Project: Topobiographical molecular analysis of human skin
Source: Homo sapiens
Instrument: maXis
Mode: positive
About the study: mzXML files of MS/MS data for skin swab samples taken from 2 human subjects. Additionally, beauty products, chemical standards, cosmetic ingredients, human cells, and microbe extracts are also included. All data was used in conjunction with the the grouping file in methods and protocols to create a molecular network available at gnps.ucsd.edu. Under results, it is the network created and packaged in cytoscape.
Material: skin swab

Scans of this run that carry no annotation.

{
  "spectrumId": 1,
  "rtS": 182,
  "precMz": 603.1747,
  "mass": [107.0811, 181.0438, 189.0826, 190.0571, 197.0771, 235.0939, 263.1440, 265.1021, 305.1794, 315.0818, 323.1426, 331.1399, 365.1343, 390.9899, 415.1580, 461.6725, 600.6967, 601.2004],
  "int": [27, 32, 28, 43, 35, 30, 68, 100, 30, 32, 31, 30, 82, 29, 40, 29, 40, 30]
}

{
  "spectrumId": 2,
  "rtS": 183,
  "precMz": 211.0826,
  "mass": [95.0133, 95.0443, 99.0800, 105.0306, 109.0591, 121.0609, 123.0810, 125.0610, 135.0795, 141.0960, 149.0575, 149.0972, 151.1109, 152.1146, 165.0932, 175.1154, 177.0540, 205.0779],
  "int": [24, 24, 25, 33, 26, 27, 28, 42, 57, 26, 100, 58, 39, 28, 28, 27, 36, 25]
}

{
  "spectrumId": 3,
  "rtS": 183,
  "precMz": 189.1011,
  "mass": [97.0997, 105.0671, 107.0828, 108.0899, 109.1027, 111.0779, 117.0666, 125.0945, 126.0448, 126.0979, 135.0811, 136.0789, 143.1026, 153.0884, 165.0663, 171.0998, 172.1042],
  "int": [21, 5, 25, 4, 4, 4, 4, 100, 4, 13, 9, 7, 10, 15, 4, 60, 9]
}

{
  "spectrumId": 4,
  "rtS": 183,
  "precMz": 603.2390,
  "mass": [209.0469, 227.0572, 228.0601, 245.0671, 246.0720, 263.0772, 415.1619, 416.1654, 417.1641, 433.1712],
  "int": [24, 30, 4, 46, 6, 18, 100, 21, 4, 5]
}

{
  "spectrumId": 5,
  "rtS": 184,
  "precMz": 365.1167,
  "mass": [141.1149, 149.0542, 156.0012, 158.0390, 213.1100, 235.0951, 243.0974, 251.0817, 252.0392, 257.2274, 268.0529, 271.0887, 273.1154, 309.1973, 320.2401, 328.2377, 363.1734, 363.3336],
  "int": [66, 71, 63, 71, 63, 74, 66, 100, 69, 66, 86, 66, 66, 63, 66, 77, 94, 71]
}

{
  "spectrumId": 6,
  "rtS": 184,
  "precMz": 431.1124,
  "mass": [126.9845, 171.0056, 171.1028, 187.0037, 192.9920, 205.0238, 210.1137, 224.0168, 225.0154, 243.0263, 244.0350, 261.0386, 262.0392, 397.2540, 412.1196, 413.1245, 414.1338, 429.2745],
  "int": [51, 36, 30, 42, 39, 28, 25, 32, 63, 54, 36, 100, 34, 39, 62, 75, 48, 30]
}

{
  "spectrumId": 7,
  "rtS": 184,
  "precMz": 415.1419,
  "mass": [105.0683, 153.0199, 165.0203, 171.0295, 183.1053, 201.0428, 208.9712, 209.0487, 226.0897, 227.0577, 230.0741, 237.0777, 245.0677, 254.0423, 255.1018, 263.0782, 273.0990, 413.2104],
  "int": [36, 37, 36, 24, 24, 36, 23, 97, 32, 100, 24, 26, 96, 24, 23, 64, 24, 28]
}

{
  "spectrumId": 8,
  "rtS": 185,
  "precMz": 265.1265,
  "mass": [102.0446, 115.0531, 119.0705, 129.9925, 135.0781, 144.0611, 155.0540, 163.1069, 169.1010, 179.1020, 184.0697, 205.0870, 209.1161, 215.0824, 217.0846, 249.1085, 249.1453, 263.1218],
  "int": [14, 31, 14, 14, 25, 15, 16, 16, 15, 18, 14, 34, 100, 15, 36, 14, 33, 23]
}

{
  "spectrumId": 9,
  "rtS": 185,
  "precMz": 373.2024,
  "mass": [107.0825, 109.0996, 110.1018, 119.0833, 123.0786, 123.1127, 133.1004, 135.1157, 137.0939, 151.1466, 175.1453, 193.1569, 194.1599, 211.1670, 212.1701, 213.1709, 337.1731],
  "int": [7, 13, 4, 10, 6, 6, 8, 27, 8, 7, 16, 32, 13, 100, 20, 4, 4]
}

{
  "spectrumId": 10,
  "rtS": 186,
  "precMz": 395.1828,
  "mass": [145.0459, 177.0650, 178.0930, 186.1226, 195.1311, 198.0134, 201.1123, 207.1329, 230.0560, 231.1005, 251.1573, 343.1021, 351.1028, 356.1275, 375.1303, 375.2126, 377.2203, 393.2263],
  "int": [59, 49, 100, 53, 51, 49, 45, 51, 53, 45, 49, 51, 53, 57, 51, 47, 47, 63]
}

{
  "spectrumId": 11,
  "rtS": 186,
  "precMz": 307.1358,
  "mass": [95.0870, 101.0646, 111.1138, 124.9867, 155.1035, 159.9971, 167.0081, 173.0588, 181.0476, 183.1079, 184.0535, 243.1498, 247.0865, 256.1380, 260.1309, 264.0770, 273.1417, 305.1328],
  "int": [58, 58, 58, 58, 94, 64, 58, 58, 92, 58, 78, 75, 100, 58, 89, 58, 67, 81]
}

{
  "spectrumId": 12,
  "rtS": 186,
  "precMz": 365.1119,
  "mass": [116.9840, 149.0176, 165.0714, 169.1914, 185.1150, 211.0889, 211.1322, 219.1308, 275.0080, 282.1089, 292.0595, 299.0526, 303.1269, 305.1656, 310.1594, 337.0781, 363.1349, 363.1764],
  "int": [58, 61, 53, 74, 100, 53, 63, 68, 63, 76, 58, 66, 61, 55, 55, 58, 76, 87]
}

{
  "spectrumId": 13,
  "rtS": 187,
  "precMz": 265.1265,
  "mass": [109.1009, 121.0638, 134.0333, 155.1033, 159.0444, 167.1091, 173.0594, 194.0494, 205.0862, 207.1341, 209.1152, 218.0695, 227.0652, 237.0929, 241.0894, 248.2418, 249.1453, 263.1236],
  "int": [24, 31, 22, 39, 26, 48, 30, 27, 23, 30, 100, 26, 23, 29, 22, 23, 71, 43]
}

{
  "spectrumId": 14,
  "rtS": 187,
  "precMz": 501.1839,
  "mass": [117.0936, 132.0840, 177.0200, 200.9956, 225.1369, 238.1042, 265.1399, 268.0997, 322.1427, 328.1403, 337.1033, 337.1547, 338.0976, 376.1012, 381.1510, 423.1831, 437.2364, 498.6863],
  "int": [19, 20, 18, 20, 19, 23, 30, 22, 20, 24, 100, 22, 21, 19, 20, 19, 20, 29]
}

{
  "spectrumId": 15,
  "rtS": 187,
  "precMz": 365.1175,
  "mass": [123.0450, 124.9889, 127.0422, 167.0706, 167.1443, 178.0134, 183.1025, 189.1100, 249.1793, 252.1286, 285.2767, 300.0780, 337.1072, 343.1167, 347.2464, 348.2251, 363.1402, 363.2219],
  "int": [64, 52, 59, 74, 59, 59, 52, 64, 100, 64, 57, 52, 62, 59, 62, 55, 88, 90]
}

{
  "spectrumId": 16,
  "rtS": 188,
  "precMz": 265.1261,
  "mass": [145.0579, 150.0618, 155.1028, 163.0748, 169.9811, 185.0988, 192.1101, 197.1163, 205.0772, 209.0660, 209.1142, 229.1420, 231.1368, 233.0480, 236.0685, 245.2126, 247.0856, 263.1224],
  "int": [32, 29, 44, 28, 26, 27, 26, 25, 27, 27, 100, 60, 28, 31, 27, 31, 27, 62]
}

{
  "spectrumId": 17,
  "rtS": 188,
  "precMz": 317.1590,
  "mass": [95.0482, 105.0313, 106.0324, 139.0325, 149.0582, 150.0610, 151.0609, 160.1027, 169.0983, 176.1086, 177.0898, 178.0930, 219.0719, 222.1222, 223.1160, 233.0935, 235.1317, 243.0723],
  "int": [7, 49, 7, 7, 100, 12, 7, 8, 8, 7, 19, 7, 7, 6, 10, 7, 7, 7]
}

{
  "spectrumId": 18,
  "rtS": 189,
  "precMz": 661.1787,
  "mass": [101.0539, 137.0609, 153.0537, 177.0521, 181.0468, 182.0478, 195.0783, 199.0579, 241.0951, 247.1497, 301.1035, 319.1164, 325.0885, 343.0984, 344.1053, 365.1350, 474.6724, 475.1664],
  "int": [8, 14, 14, 14, 100, 16, 10, 13, 11, 9, 18, 11, 13, 33, 12, 22, 9, 10]
}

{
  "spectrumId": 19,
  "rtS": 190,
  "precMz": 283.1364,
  "mass": [105.0306, 109.1005, 125.0967, 137.0539, 139.1087, 141.0865, 163.0671, 180.0750, 181.0697, 214.0803, 225.0882, 225.1504, 227.1220, 233.0873, 253.0849, 254.0854, 269.1561, 281.1349],
  "int": [55, 31, 35, 32, 49, 43, 35, 39, 47, 36, 45, 35, 39, 39, 100, 52, 32, 48]
}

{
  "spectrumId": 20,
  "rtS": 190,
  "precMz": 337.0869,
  "mass": [145.0857, 147.1196, 164.0052, 164.0383, 169.0879, 177.1602, 209.1090, 233.0418, 258.0874, 267.1014, 274.0969, 277.0955, 283.1531, 289.0702, 301.1528, 307.9084, 335.1423, 335.1793],
  "int": [26, 27, 26, 28, 27, 26, 28, 28, 28, 27, 27, 24, 41, 38, 43, 27, 28, 100]
}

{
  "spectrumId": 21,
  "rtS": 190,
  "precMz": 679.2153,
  "mass": [100.0531, 108.0523, 133.0622, 139.0723, 251.1099, 265.0224, 271.0852, 279.0781, 322.1997, 335.1790, 337.1034, 338.1071, 338.1665, 351.1763, 351.2367, 365.1322, 366.1361, 367.1748],
  "int": [5, 5, 6, 5, 6, 5, 5, 5, 5, 12, 23, 18, 5, 7, 5, 100, 11, 7]
}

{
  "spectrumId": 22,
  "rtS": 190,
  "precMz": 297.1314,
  "mass": [93.0679, 103.0533, 105.0705, 107.0471, 133.0630, 134.0670, 135.0773, 149.0503, 149.0928, 158.0939, 165.0933, 177.0908, 191.1050, 235.1651, 253.0417, 257.2440, 267.0877, 283.1783],
  "int": [10, 15, 56, 63, 100, 17, 10, 10, 15, 10, 10, 15, 29, 10, 11, 37, 31, 10]
}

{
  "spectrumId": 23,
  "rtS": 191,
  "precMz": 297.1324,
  "mass": [103.0519, 105.0681, 107.0474, 108.0481, 115.0353, 125.0950, 133.0627, 134.0664, 135.0787, 177.0882, 191.1076, 202.1020, 239.2357, 257.2459, 259.1657, 267.0850, 280.1653, 282.1794],
  "int": [15, 31, 57, 7, 7, 11, 100, 18, 14, 21, 14, 9, 7, 20, 11, 8, 9, 11]
}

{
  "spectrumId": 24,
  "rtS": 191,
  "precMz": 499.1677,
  "mass": [95.0850, 107.0482, 121.0594, 151.0449, 161.0883, 185.1136, 263.0441, 336.1704, 337.1008, 338.1043, 344.1228, 363.1023, 373.0767, 445.2128, 453.2148, 496.1835, 496.6699, 497.2657],
  "int": [17, 17, 18, 21, 17, 18, 24, 17, 100, 48, 17, 17, 18, 17, 19, 32, 21, 21]
}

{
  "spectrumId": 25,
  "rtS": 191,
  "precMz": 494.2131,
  "mass": [105.0679, 107.0465, 107.0687, 108.0585, 131.0760, 133.0632, 151.0423, 165.0884, 192.1118, 209.0573, 222.0837, 247.0663, 297.1462, 298.1499, 305.1378, 315.1550, 316.1617, 474.2307],
  "int": [21, 75, 9, 8, 8, 52, 13, 17, 8, 9, 9, 21, 65, 27, 8, 100, 16, 9]
}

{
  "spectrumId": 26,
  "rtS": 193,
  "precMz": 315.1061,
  "mass": [105.0318, 105.0708, 106.0333, 107.0471, 127.0355, 149.0577, 150.0610, 151.0453, 153.0551, 157.0927, 165.0713, 181.0472, 213.0895, 253.0861, 279.1280, 281.1712, 286.0630, 313.1625],
  "int": [30, 7, 12, 11, 7, 100, 17, 7, 7, 9, 8, 18, 8, 7, 7, 8, 7, 12]
}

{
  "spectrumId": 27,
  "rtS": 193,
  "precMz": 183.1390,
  "mass": [97.9641, 110.0314, 125.0633, 153.0515, 156.1369, 157.1401, 170.0524, 181.0472],
  "int": [5, 6, 7, 19, 100, 13, 5, 62]
}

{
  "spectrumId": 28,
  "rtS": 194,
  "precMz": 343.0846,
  "mass": [103.0510, 105.0321, 106.0337, 109.0262, 125.0222, 141.0959, 149.0964, 155.0674, 163.0736, 164.0815, 181.0476, 198.8030, 199.0573, 221.1158, 238.9963, 265.0146, 283.0247, 325.0884],
  "int": [8, 62, 9, 14, 7, 8, 9, 13, 88, 9, 100, 8, 18, 12, 8, 12, 21, 40]
}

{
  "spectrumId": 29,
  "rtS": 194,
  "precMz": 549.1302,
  "mass": [181.0478, 185.0824, 233.0758, 234.0794, 335.1534, 337.1025, 338.1057, 340.1071],
  "int": [8, 4, 13, 10, 4, 100, 17, 6]
}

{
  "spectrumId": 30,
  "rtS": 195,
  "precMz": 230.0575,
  "mass": [105.0325, 106.0343, 149.0580, 150.0615, 160.9884, 178.9994, 197.0093, 207.0540, 211.0939, 212.0979],
  "int": [40, 8, 100, 14, 7, 7, 7, 5, 70, 20]
}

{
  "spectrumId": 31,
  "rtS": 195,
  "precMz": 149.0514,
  "mass": [105.0320, 106.0357, 109.1005, 130.0060, 132.0108],
  "int": [100, 17, 4, 6, 4]
}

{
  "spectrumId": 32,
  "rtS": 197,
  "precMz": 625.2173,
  "mass": [140.0445, 153.0527, 181.0476, 182.0504, 183.1131, 193.0811, 199.0557, 199.1086, 229.0715, 233.0826, 248.1351, 265.1426, 266.1460, 283.1477, 325.0909, 326.0885, 343.0997, 344.1047],
  "int": [5, 7, 100, 19, 6, 6, 18, 5, 5, 6, 7, 37, 11, 6, 14, 6, 56, 9]
}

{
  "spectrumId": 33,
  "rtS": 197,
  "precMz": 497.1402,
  "mass": [121.9622, 123.0427, 125.0569, 147.0472, 151.0368, 152.0402, 169.0459, 170.0524, 181.0474, 185.0773, 186.0808, 244.0681, 275.0903, 295.0760, 313.0885, 314.0948, 325.2115, 337.1050],
  "int": [9, 12, 9, 8, 100, 20, 34, 15, 11, 21, 10, 9, 12, 23, 34, 9, 9, 31]
}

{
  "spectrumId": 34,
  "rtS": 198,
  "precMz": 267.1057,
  "mass": [145.0578, 149.0599, 154.0997, 163.1483, 168.0347, 172.1209, 173.0952, 180.0403, 181.0795, 191.0999, 198.0971, 210.0904, 210.1135, 217.0723, 229.0797, 245.0412, 265.0968, 265.1387],
  "int": [31, 34, 31, 34, 39, 31, 31, 31, 38, 31, 30, 34, 30, 31, 30, 100, 32, 64]
}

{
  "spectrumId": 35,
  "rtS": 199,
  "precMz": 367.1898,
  "mass": [167.0692, 187.0749, 251.1244, 265.1482, 309.1672, 365.1322, 365.1898],
  "int": [5, 4, 22, 4, 12, 100, 9]
}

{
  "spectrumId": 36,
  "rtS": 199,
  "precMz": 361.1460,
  "mass": [94.0448, 105.0324, 123.0405, 123.1309, 125.0942, 159.0276, 163.0735, 164.0746, 166.0868, 181.0818, 189.0906, 209.0629, 212.0603, 251.1035, 265.0728, 285.1098, 311.1215, 317.1336],
  "int": [9, 39, 14, 10, 12, 9, 100, 47, 10, 15, 25, 13, 10, 11, 13, 25, 10, 21]
}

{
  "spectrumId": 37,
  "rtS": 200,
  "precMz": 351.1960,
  "mass": [105.0319, 105.0682, 109.0257, 128.0592, 151.0952, 161.9999, 171.9149, 175.0704, 184.0694, 195.0476, 202.1047, 263.0737, 271.1309, 293.1339, 321.1088, 333.2009, 349.1594, 349.1982],
  "int": [33, 30, 40, 33, 49, 42, 30, 34, 33, 36, 41, 32, 37, 48, 34, 96, 42, 100]
}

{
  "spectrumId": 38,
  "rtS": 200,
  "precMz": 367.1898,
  "mass": [251.1240, 291.1563, 309.1625, 365.1334, 365.1944],
  "int": [15, 7, 6, 100, 16]
}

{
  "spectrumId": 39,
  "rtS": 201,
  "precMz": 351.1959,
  "mass": [133.0980, 144.9524, 154.0923, 167.0420, 173.0952, 211.0627, 221.0094, 233.1115, 234.0534, 235.0954, 236.0972, 237.1111, 258.1590, 292.1135, 293.1385, 333.2022, 349.1544, 349.1970],
  "int": [47, 32, 36, 32, 29, 36, 34, 30, 29, 34, 30, 33, 38, 38, 39, 32, 100, 75]
}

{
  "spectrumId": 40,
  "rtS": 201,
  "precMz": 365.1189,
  "mass": [131.0508, 131.0872, 140.0681, 151.0912, 215.0791, 225.1666, 236.0896, 242.0099, 243.0947, 244.0969, 247.1370, 251.1240, 282.1019, 293.1345, 305.0888, 332.2295, 363.1736, 363.2170],
  "int": [54, 48, 50, 48, 46, 52, 46, 92, 77, 54, 48, 92, 48, 100, 50, 48, 54, 46]
}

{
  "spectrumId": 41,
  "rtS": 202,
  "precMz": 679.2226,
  "mass": [119.0833, 167.0645, 269.0430, 297.6751, 335.1760, 337.1020, 338.1066, 365.1324, 365.1895, 366.1350, 368.2115, 389.2500, 493.1185, 539.1932, 574.2117, 631.2354, 667.4152, 677.3705],
  "int": [7, 7, 7, 7, 8, 79, 14, 100, 9, 32, 7, 8, 8, 7, 8, 7, 8, 10]
}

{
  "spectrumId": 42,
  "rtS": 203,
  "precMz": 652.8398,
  "mass": [105.0294, 151.0496, 191.1027, 205.0406, 301.1083, 321.1689, 337.1030, 337.1934, 338.1043, 338.1956, 365.1398, 482.2651, 525.2864, 642.8723, 644.8660, 650.3889, 652.8489],
  "int": [7, 4, 5, 6, 5, 6, 100, 6, 19, 5, 6, 5, 4, 5, 4, 6, 16]
}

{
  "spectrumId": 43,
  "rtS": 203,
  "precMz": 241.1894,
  "mass": [103.0281, 123.1141, 143.1037, 155.0390, 163.0726, 173.0460, 183.0916, 193.0950, 195.0477, 196.1460, 198.1503, 203.1041, 209.1118, 209.1504, 217.2393, 220.0950, 221.1076, 225.1452],
  "int": [39, 96, 57, 36, 37, 34, 41, 34, 43, 36, 41, 37, 47, 100, 37, 47, 49, 34]
}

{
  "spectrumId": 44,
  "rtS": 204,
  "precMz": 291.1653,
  "mass": [101.0581, 111.0426, 129.0531, 183.0994, 201.1103, 202.1126, 273.1681],
  "int": [5, 11, 22, 8, 100, 9, 19]
}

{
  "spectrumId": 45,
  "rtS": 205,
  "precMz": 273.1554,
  "mass": [98.9722, 102.0878, 108.8888, 111.0426, 112.0466, 129.0521, 143.0914, 149.0590, 164.0536, 183.1013, 189.0880, 201.1115, 202.1144, 233.0718, 236.1326, 248.0475, 257.2609, 263.0763],
  "int": [14, 14, 14, 100, 14, 65, 18, 76, 17, 41, 15, 77, 26, 16, 15, 30, 26, 14]
}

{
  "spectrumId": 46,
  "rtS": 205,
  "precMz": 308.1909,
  "mass": [111.0426, 129.0525, 183.0997, 201.1104, 202.1133, 273.1666, 274.1712],
  "int": [6, 14, 6, 100, 17, 40, 7]
}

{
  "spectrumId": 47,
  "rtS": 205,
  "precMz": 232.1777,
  "mass": [88.0751, 106.0865, 115.0523, 117.0872, 119.0834, 123.0207, 125.0222, 139.1450, 160.0372, 171.1339, 172.0819, 173.0430, 187.0785, 202.0596, 209.0688, 212.0865, 215.0717, 216.0681],
  "int": [17, 19, 19, 14, 13, 15, 12, 16, 12, 100, 15, 12, 13, 14, 22, 15, 30, 20]
}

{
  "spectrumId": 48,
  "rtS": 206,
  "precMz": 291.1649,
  "mass": [101.0583, 111.0428, 129.0533, 183.0994, 201.1103, 202.1133, 273.1683, 274.1732, 291.1613],
  "int": [8, 32, 25, 14, 100, 15, 26, 6, 5]
}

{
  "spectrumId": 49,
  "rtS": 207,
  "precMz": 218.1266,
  "mass": [101.0589, 111.0429, 129.0521, 178.9935, 183.0996, 201.1094, 202.1140],
  "int": [6, 22, 31, 5, 10, 100, 17]
}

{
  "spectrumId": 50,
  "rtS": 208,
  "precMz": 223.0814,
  "mass": [105.0352, 119.0856, 133.0993, 139.0699, 147.1172, 148.0640, 160.1152, 163.0645, 165.1249, 167.9214, 171.0766, 185.0249, 187.1166, 189.0923, 190.0954, 195.0838, 205.1205, 207.0972],
  "int": [93, 86, 56, 58, 60, 70, 53, 60, 53, 58, 79, 60, 60, 58, 56, 58, 58, 100]
}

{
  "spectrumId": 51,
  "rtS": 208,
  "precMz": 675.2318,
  "mass": [125.0548, 137.0584, 151.0368, 151.0742, 152.0404, 163.0689, 169.0474, 181.0457, 181.0804, 277.0687, 295.0784, 313.0904, 314.0930, 327.1563, 337.1003, 345.1673, 346.1731, 365.1320],
  "int": [5, 8, 100, 7, 6, 5, 7, 9, 5, 6, 7, 57, 18, 10, 7, 5, 6, 15]
}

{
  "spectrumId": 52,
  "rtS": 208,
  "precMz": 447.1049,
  "mass": [115.0517, 117.0683, 155.0591, 159.0432, 173.0555, 189.0517, 190.0586, 205.0819, 210.0646, 217.0480, 218.0483, 249.0731, 250.0777, 271.0970, 293.0618, 331.1136, 383.1108, 385.1234],
  "int": [19, 17, 10, 8, 11, 14, 14, 8, 8, 68, 14, 100, 14, 7, 10, 37, 12, 9]
}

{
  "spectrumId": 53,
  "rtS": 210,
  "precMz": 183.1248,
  "mass": [97.9659, 102.0958, 108.0378, 121.0637, 123.0440, 124.0403, 127.0892, 133.0522, 134.0309, 137.1031, 142.0706, 149.0611, 153.0698, 156.0497, 156.1355, 165.0635, 165.0916, 181.0452],
  "int": [100, 40, 45, 55, 40, 39, 57, 42, 46, 42, 42, 64, 39, 40, 49, 43, 52, 45]
}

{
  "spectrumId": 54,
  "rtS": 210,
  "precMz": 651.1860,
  "mass": [121.0604, 177.1019, 181.0501, 181.1009, 201.0321, 271.1310, 282.0018, 296.1918, 310.1381, 331.1180, 337.1025, 338.1076, 351.2179, 374.1064, 466.0956, 487.2115, 498.6794, 578.0151],
  "int": [5, 6, 6, 6, 6, 6, 6, 6, 6, 6, 100, 25, 6, 6, 6, 6, 6, 6]
}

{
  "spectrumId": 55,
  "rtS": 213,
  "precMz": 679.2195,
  "mass": [105.0642, 107.0482, 109.0984, 233.0782, 267.0869, 295.1732, 337.1021, 338.1014, 338.1490, 365.1344, 365.1940, 366.1351, 366.1888, 367.1416, 384.2261, 499.9458, 596.6958, 634.2058],
  "int": [7, 9, 7, 7, 9, 7, 78, 17, 7, 100, 7, 31, 8, 8, 7, 7, 7, 8]
}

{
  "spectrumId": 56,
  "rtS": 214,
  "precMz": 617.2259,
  "mass": [105.0723, 131.0509, 147.0014, 269.0548, 284.1661, 287.1365, 288.0671, 290.6950, 303.1197, 315.1405, 321.1063, 347.1758, 365.1291, 407.1418, 614.2409, 614.3615, 614.7379, 615.2540],
  "int": [24, 25, 27, 31, 34, 24, 27, 35, 33, 31, 36, 24, 28, 25, 100, 29, 66, 32]
}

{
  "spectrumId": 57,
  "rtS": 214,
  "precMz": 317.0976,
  "mass": [105.0320, 112.9888, 133.0499, 147.0762, 148.9674, 149.0576, 150.0609, 151.0653, 177.0902, 281.1378, 291.0346, 297.0616, 304.1001, 315.1875],
  "int": [10, 5, 4, 4, 4, 100, 17, 6, 10, 5, 8, 4, 5, 4]
}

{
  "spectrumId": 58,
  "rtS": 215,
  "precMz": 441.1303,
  "mass": [98.9742, 105.0322, 213.0430, 215.1025, 233.0745, 234.0748, 234.1174, 254.0611, 307.1413, 307.1692, 317.1075, 358.1787, 363.6895, 382.9488, 389.2306, 398.1338, 421.2832, 439.2170],
  "int": [52, 46, 45, 46, 100, 43, 41, 48, 41, 41, 43, 43, 50, 55, 43, 43, 43, 63]
}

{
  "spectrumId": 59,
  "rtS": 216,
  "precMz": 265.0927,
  "mass": [103.0523, 115.0529, 117.0667, 128.0593, 130.0429, 143.0447, 145.0635, 156.0531, 157.0267, 173.0572, 175.0385, 190.0606, 203.0686, 205.0840, 207.1344, 217.0854, 218.0877, 235.0928],
  "int": [10, 20, 17, 18, 10, 8, 22, 9, 10, 54, 13, 36, 13, 100, 9, 46, 13, 9]
}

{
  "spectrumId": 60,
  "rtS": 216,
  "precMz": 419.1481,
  "mass": [115.0528, 145.0622, 156.0570, 167.0690, 173.0580, 190.0623, 205.0842, 217.0831, 235.0950, 236.0970, 247.0905, 265.1037, 266.1078, 330.1081, 331.1125, 351.1208, 383.1525, 401.1547],
  "int": [14, 24, 13, 41, 27, 32, 100, 77, 40, 17, 14, 33, 17, 30, 14, 15, 24, 16]
}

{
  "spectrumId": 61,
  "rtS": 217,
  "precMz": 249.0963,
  "mass": [107.0481, 109.1005, 113.0269, 115.0523, 135.1127, 155.0688, 159.1123, 176.0769, 182.0923, 189.0580, 212.0720, 212.9966, 213.0431, 221.0478, 235.0127, 240.1024, 247.1014, 247.1247],
  "int": [79, 55, 49, 55, 100, 51, 57, 64, 53, 83, 62, 53, 60, 53, 51, 57, 85, 85]
}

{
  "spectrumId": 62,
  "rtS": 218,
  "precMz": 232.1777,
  "mass": [91.0574, 105.0325, 106.0844, 107.0907, 108.0874, 117.0040, 127.1107, 128.1178, 171.1359, 172.1337, 179.0068, 190.0571, 197.0074, 214.1770, 215.0659, 215.1838, 217.1398, 225.0534],
  "int": [5, 6, 100, 8, 7, 4, 14, 4, 32, 7, 4, 4, 4, 7, 6, 4, 4, 4]
}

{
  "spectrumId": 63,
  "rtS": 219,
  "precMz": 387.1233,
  "mass": [191.0690, 207.0785, 217.0637, 219.0704, 221.0597, 234.0681, 235.0732, 287.0660, 305.0784, 319.0919, 337.1051, 338.1119, 351.1212, 352.1368, 357.1348, 369.1321, 370.1340, 385.2103],
  "int": [19, 14, 13, 19, 14, 15, 12, 16, 26, 22, 100, 23, 33, 24, 17, 53, 27, 14]
}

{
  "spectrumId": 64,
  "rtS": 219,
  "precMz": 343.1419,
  "mass": [105.0310, 106.0384, 123.1134, 125.0556, 137.0549, 143.1023, 149.0600, 163.0732, 164.0793, 186.0656, 189.1192, 195.0977, 201.1507, 239.1331, 251.1037, 267.2332, 271.0395, 293.2124],
  "int": [38, 5, 6, 5, 4, 5, 4, 100, 15, 4, 6, 7, 5, 5, 5, 5, 5, 5]
}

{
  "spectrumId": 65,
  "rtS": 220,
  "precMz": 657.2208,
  "mass": [107.0471, 149.0575, 153.0549, 157.0632, 171.0644, 181.0479, 182.0510, 199.0570, 207.1004, 241.0693, 283.0785, 301.0912, 307.0777, 321.1423, 339.1564, 343.0995, 363.1553, 423.1830],
  "int": [7, 5, 7, 6, 5, 100, 12, 9, 5, 5, 11, 4, 6, 9, 11, 33, 6, 5]
}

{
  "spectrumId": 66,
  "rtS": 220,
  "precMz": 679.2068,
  "mass": [102.0456, 117.0656, 155.0960, 178.0558, 237.1051, 281.0478, 335.1024, 337.1014, 338.1036, 338.2022, 365.1329, 365.1909, 366.1366, 367.1348, 377.7261, 412.2445, 474.7719, 545.7040],
  "int": [4, 5, 5, 4, 4, 5, 4, 48, 19, 4, 100, 10, 21, 7, 5, 5, 5, 4]
}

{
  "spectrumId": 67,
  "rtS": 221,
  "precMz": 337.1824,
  "mass": [103.0523, 119.0856, 135.0780, 145.0219, 171.0766, 183.1078, 184.1396, 190.1146, 197.0101, 200.0130, 217.0694, 259.1472, 269.0236, 276.0671, 277.2411, 311.2035, 320.2007, 335.2148],
  "int": [69, 75, 78, 81, 84, 81, 75, 94, 69, 69, 69, 81, 78, 78, 75, 69, 69, 100]
}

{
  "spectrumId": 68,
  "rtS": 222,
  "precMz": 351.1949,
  "mass": [108.0812, 120.9915, 121.0615, 130.0740, 140.0775, 151.0961, 181.1250, 205.0834, 235.1315, 237.1173, 240.1548, 263.0940, 264.1479, 288.1076, 316.0694, 316.2356, 340.8884, 349.1938],
  "int": [28, 20, 21, 24, 22, 22, 23, 22, 27, 21, 23, 29, 30, 24, 21, 21, 27, 100]
}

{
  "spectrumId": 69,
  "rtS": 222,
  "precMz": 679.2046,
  "mass": [95.0830, 139.0535, 149.0633, 177.1146, 236.0836, 267.1193, 337.1017, 338.1057, 341.1307, 365.1317, 365.2003, 366.1340, 367.1371, 367.1861, 489.2632, 495.2888, 510.1908, 529.3219],
  "int": [7, 8, 7, 7, 7, 7, 82, 13, 11, 100, 11, 15, 7, 14, 7, 7, 8, 7]
}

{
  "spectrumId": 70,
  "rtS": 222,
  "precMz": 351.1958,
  "mass": [114.9799, 164.1173, 179.1212, 199.0891, 205.1148, 208.0725, 219.1395, 229.0829, 231.1367, 259.1761, 267.0772, 268.0723, 273.1942, 296.0654, 304.2181, 333.2076, 349.1582, 349.1938],
  "int": [27, 27, 34, 26, 30, 23, 24, 24, 23, 24, 24, 27, 30, 28, 24, 38, 43, 100]
}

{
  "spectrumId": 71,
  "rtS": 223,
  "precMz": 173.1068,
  "mass": [93.0680, 95.0850, 99.0433, 99.0821, 107.0831, 109.0988, 113.0565, 119.0823, 127.1090, 130.0061, 137.0941, 138.0940, 150.0131, 151.0644, 155.1042, 156.1071, 157.9990, 171.0993],
  "int": [9, 26, 16, 8, 8, 47, 17, 10, 8, 14, 43, 8, 11, 8, 100, 20, 8, 10]
}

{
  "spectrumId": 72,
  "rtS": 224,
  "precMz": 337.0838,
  "mass": [111.0823, 119.0835, 120.0901, 123.0759, 149.0547, 150.9814, 211.0889, 215.0677, 241.0802, 261.1516, 277.1053, 280.1088, 289.1008, 303.0992, 319.2624, 335.1795, 335.2409],
  "int": [11, 11, 13, 11, 13, 11, 13, 11, 11, 11, 7, 13, 13, 12, 13, 100, 13]
}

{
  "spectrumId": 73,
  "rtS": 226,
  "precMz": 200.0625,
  "mass": [91.0535, 92.0556, 104.0051, 123.0780, 123.1177, 124.0748, 129.0511, 142.1156, 155.0144, 155.1422, 156.0170, 157.0118, 167.0388, 175.0337, 181.0795, 183.0352, 184.1046, 198.1503],
  "int": [40, 9, 4, 5, 4, 5, 8, 5, 100, 5, 21, 9, 5, 5, 5, 5, 6, 7]
}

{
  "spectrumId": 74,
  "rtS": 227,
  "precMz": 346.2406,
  "mass": [105.0304, 106.0364, 131.0842, 133.1004, 151.1067, 155.1032, 163.0727, 164.0766, 193.1527, 211.1670, 269.1349, 275.1975, 291.1894, 293.2093, 295.2219, 311.2202, 312.2252, 321.0936],
  "int": [14, 23, 12, 13, 14, 12, 29, 25, 14, 62, 14, 18, 17, 49, 13, 100, 25, 22]
}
